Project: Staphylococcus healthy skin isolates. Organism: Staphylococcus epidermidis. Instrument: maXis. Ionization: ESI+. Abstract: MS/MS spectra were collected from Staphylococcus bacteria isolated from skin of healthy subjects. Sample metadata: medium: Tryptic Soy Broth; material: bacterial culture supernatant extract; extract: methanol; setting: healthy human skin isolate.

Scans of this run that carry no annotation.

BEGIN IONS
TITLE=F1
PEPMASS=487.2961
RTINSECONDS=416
375.175 999
431.236 928
432.245 319
263.040 262
319.108 249
263.054 238
320.085 122
373.437 114
320.116 99
319.068 89
454.248 88
123.117 86
337.122 86
376.189 86
END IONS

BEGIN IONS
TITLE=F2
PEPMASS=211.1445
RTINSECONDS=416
211.145 999
210.018 134
END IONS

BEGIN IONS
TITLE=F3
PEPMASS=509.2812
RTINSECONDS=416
509.285 999
327.181 153
495.256 102
323.135 82
329.197 75
277.203 73
465.260 61
473.321 61
415.287 57
453.183 52
507.306 49
413.210 23
472.045 23
260.861 19
END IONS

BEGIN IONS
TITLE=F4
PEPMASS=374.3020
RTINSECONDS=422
374.303 999
106.109 40
END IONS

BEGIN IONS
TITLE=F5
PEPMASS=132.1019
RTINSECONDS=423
86.095 999
132.100 842
121.963 170
86.933 52
END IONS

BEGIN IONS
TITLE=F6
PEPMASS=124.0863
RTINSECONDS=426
124.087 999
124.064 154
123.093 89
124.032 29
END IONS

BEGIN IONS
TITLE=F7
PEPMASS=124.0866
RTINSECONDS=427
124.086 999
105.946 112
END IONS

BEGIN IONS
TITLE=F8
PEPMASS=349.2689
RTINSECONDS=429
349.267 999
313.268 233
257.171 162
140.906 150
263.117 144
239.230 129
138.889 46
END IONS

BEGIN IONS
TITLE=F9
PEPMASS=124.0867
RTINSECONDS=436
124.086 999
123.960 133
124.046 120
END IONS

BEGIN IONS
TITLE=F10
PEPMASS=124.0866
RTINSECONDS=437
124.088 999
123.089 157
124.036 122
124.143 43
END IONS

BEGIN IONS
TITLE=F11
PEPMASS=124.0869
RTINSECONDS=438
124.088 999
123.094 196
END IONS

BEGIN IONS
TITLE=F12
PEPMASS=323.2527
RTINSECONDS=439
323.256 999
321.235 458
221.996 205
308.163 160
277.239 135
321.693 42
END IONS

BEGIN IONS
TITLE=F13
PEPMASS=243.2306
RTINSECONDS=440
85.101 999
145.105 980
224.237 500
197.128 407
92.901 333
END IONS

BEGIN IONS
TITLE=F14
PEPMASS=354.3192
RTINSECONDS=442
331.304 999
354.316 313
109.098 272
332.296 185
235.085 160
333.310 138
221.225 132
293.249 125
352.316 125
334.301 116
81.067 100
315.019 85
313.261 72
336.334 41
END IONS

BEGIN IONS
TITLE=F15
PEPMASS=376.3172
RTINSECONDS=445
376.312 999
80.950 115
157.012 87
331.116 78
218.010 41
277.048 26
END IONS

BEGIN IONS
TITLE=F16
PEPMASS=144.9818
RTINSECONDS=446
144.980 999
121.967 677
122.966 211
121.948 177
131.951 124
123.963 70
END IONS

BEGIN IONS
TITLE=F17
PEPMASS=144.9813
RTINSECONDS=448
144.981 999
121.966 778
122.970 141
115.965 92
131.955 92
103.957 77
END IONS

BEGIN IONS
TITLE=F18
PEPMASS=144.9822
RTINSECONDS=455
144.981 999
121.965 754
122.966 124
123.965 100
105.958 77
103.960 29
END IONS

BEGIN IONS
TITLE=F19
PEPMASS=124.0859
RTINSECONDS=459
124.085 999
115.958 109
END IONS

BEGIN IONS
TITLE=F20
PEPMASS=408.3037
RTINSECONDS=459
250.180 999
236.157 629
173.106 432
363.775 284
197.126 259
282.142 259
164.904 253
372.327 253
406.150 253
250.114 228
221.163 222
178.061 185
297.087 142
248.172 105
END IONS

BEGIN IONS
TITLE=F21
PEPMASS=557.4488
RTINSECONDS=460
301.208 999
268.908 174
363.285 153
213.104 143
184.892 141
469.371 129
336.938 124
181.134 114
537.282 107
240.223 100
447.148 95
233.099 91
302.219 83
239.230 74
END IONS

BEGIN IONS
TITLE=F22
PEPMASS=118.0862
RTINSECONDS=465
118.089 999
END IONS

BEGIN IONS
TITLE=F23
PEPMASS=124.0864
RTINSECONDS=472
124.086 999
123.091 266
124.044 155
123.945 97
124.120 69
END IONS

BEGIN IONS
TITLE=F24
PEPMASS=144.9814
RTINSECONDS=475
121.968 999
144.979 936
131.961 160
103.940 158
131.935 81
122.969 43
END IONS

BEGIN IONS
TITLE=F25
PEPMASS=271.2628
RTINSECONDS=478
194.994 999
END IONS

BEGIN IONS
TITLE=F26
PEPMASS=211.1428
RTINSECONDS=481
211.141 999
138.135 97
149.043 83
197.161 40
END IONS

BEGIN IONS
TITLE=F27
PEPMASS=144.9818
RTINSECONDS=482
121.965 999
144.981 625
131.963 123
103.954 79
131.904 52
122.963 49
123.966 44
END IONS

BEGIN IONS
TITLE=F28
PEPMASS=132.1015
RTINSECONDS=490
132.104 999
121.963 639
86.057 164
86.090 143
103.952 119
87.101 110
123.963 80
END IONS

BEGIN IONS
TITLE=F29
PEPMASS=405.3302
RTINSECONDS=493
405.332 999
129.092 44
347.165 28
403.315 28
END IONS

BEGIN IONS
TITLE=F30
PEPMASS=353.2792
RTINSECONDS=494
231.091 999
249.118 972
351.219 769
223.093 661
113.075 634
351.123 594
191.070 513
351.172 486
329.314 459
314.298 391
331.287 351
331.310 311
END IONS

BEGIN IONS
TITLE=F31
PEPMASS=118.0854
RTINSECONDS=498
118.084 999
118.049 206
118.027 179
END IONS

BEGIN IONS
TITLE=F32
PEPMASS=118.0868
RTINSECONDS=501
118.087 999
118.052 285
117.970 163
118.294 94
END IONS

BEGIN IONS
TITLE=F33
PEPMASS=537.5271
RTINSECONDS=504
282.277 999
537.525 698
283.285 498
299.301 122
281.287 107
281.257 86
115.072 80
284.706 61
219.999 60
443.776 60
256.255 53
202.058 50
226.125 46
274.269 46
END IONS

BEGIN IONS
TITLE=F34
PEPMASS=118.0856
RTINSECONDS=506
118.086 999
117.958 100
118.222 38
END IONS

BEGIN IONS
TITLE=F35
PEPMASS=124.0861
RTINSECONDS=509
124.087 999
123.962 226
123.092 140
123.068 62
END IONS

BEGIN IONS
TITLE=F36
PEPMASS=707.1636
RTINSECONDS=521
707.162 999
372.102 154
371.092 94
355.072 90
223.062 86
374.102 85
447.114 82
373.085 72
357.068 68
521.131 59
358.063 56
431.051 49
448.113 48
381.300 46
END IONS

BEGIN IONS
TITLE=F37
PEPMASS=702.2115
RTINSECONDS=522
371.100 999
355.070 687
445.118 601
299.058 577
429.095 428
372.102 379
223.060 363
285.007 330
359.027 324
297.081 268
373.100 239
225.038 216
356.069 198
356.040 197
END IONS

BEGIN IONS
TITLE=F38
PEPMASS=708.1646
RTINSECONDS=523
706.469 999
227.043 811
284.040 646
80.949 634
357.066 634
579.963 634
241.031 623
117.091 611
234.185 611
448.100 611
251.133 599
187.036 564
705.452 564
268.117 540
END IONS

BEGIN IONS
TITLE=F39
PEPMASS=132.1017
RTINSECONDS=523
132.100 999
121.965 639
86.099 318
87.105 119
121.945 98
END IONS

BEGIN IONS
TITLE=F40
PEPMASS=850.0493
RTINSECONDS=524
807.999 999
291.207 361
267.069 341
551.994 301
294.348 271
807.893 256
381.289 241
675.999 241
329.974 231
359.895 231
518.959 221
361.945 211
583.955 211
846.629 211
END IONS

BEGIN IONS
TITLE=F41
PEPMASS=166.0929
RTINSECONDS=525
166.094 999
124.080 117
125.088 101
80.947 92
151.070 64
END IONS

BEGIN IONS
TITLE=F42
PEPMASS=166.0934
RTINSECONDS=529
166.091 999
120.081 478
80.944 190
122.984 190
124.093 179
125.064 159
END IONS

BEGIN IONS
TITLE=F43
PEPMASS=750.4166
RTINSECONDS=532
709.380 999
711.384 663
710.381 633
712.383 192
693.333 167
709.260 110
695.352 107
713.408 88
299.029 79
489.168 78
654.311 76
693.286 73
331.144 72
262.705 71
END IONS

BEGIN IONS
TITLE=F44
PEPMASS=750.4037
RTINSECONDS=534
709.380 999
711.378 536
710.384 501
712.379 187
694.347 120
693.359 72
713.397 70
695.323 48
693.301 35
145.091 34
653.324 33
631.382 32
520.125 31
387.195 31
END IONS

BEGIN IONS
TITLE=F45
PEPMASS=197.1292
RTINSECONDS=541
197.129 999
124.085 111
END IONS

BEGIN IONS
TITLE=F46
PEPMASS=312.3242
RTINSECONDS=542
312.321 999
270.273 208
97.099 177
167.123 177
181.086 104
310.295 92
END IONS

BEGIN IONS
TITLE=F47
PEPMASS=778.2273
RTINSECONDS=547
371.105 999
299.062 833
297.085 723
355.069 723
223.060 636
495.278 545
281.055 526
503.094 500
693.978 465
372.100 462
225.040 458
445.132 447
446.117 435
268.993 412
END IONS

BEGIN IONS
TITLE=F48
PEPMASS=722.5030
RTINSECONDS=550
663.455 999
439.202 639
327.076 609
607.395 576
664.458 551
495.265 544
383.131 485
551.324 475
608.375 200
552.343 197
608.406 184
496.278 181
665.476 142
496.227 135
END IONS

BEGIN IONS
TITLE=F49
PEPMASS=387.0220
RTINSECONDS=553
385.250 999
190.902 777
342.193 338
237.126 323
237.100 293
188.906 282
219.110 267
341.202 267
101.057 252
198.865 252
267.133 252
297.065 252
385.309 252
148.064 247
END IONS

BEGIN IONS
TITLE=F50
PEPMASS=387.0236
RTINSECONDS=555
338.363 999
341.173 883
362.815 840
385.259 840
221.148 826
215.143 811
219.109 739
348.123 594
190.885 579
326.016 579
140.114 565
385.223 536
371.290 507
130.023 434
END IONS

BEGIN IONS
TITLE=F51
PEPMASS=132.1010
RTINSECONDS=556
132.104 999
121.966 625
86.101 207
87.101 163
END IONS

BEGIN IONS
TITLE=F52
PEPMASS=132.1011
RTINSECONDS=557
132.100 999
86.095 196
121.966 183
100.972 36
END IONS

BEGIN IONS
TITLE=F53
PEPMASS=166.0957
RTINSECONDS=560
154.981 999
124.082 812
120.091 200
END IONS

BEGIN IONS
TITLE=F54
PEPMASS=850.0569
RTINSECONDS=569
807.999 999
850.056 343
372.113 309
203.125 307
371.107 278
407.281 224
373.086 213
355.078 199
563.938 196
805.535 173
693.496 170
808.994 167
267.015 162
87.040 156
END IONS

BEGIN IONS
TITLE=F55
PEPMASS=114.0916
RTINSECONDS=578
114.094 999
114.046 144
114.009 113
END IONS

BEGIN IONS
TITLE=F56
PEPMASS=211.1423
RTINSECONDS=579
211.140 999
135.123 106
END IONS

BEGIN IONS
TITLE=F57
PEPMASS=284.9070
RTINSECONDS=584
261.891 999
269.244 166
279.904 148
251.912 142
185.871 120
200.090 112
262.899 110
281.879 108
143.108 104
135.113 94
233.888 86
267.236 80
202.853 72
240.213 72
END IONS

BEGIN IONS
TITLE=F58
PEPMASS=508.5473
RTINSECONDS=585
508.543 999
282.272 162
283.280 113
287.017 106
85.103 104
183.186 99
377.203 97
225.076 92
256.237 92
317.211 92
254.260 90
418.698 90
271.272 84
421.351 84
END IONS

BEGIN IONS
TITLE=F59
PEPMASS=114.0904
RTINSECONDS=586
114.090 999
END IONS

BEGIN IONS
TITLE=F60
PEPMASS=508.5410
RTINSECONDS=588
508.543 999
282.278 103
254.250 59
505.335 49
284.310 48
382.306 47
105.068 43
310.291 42
271.272 39
101.057 37
256.265 37
265.198 37
120.048 36
255.244 36
END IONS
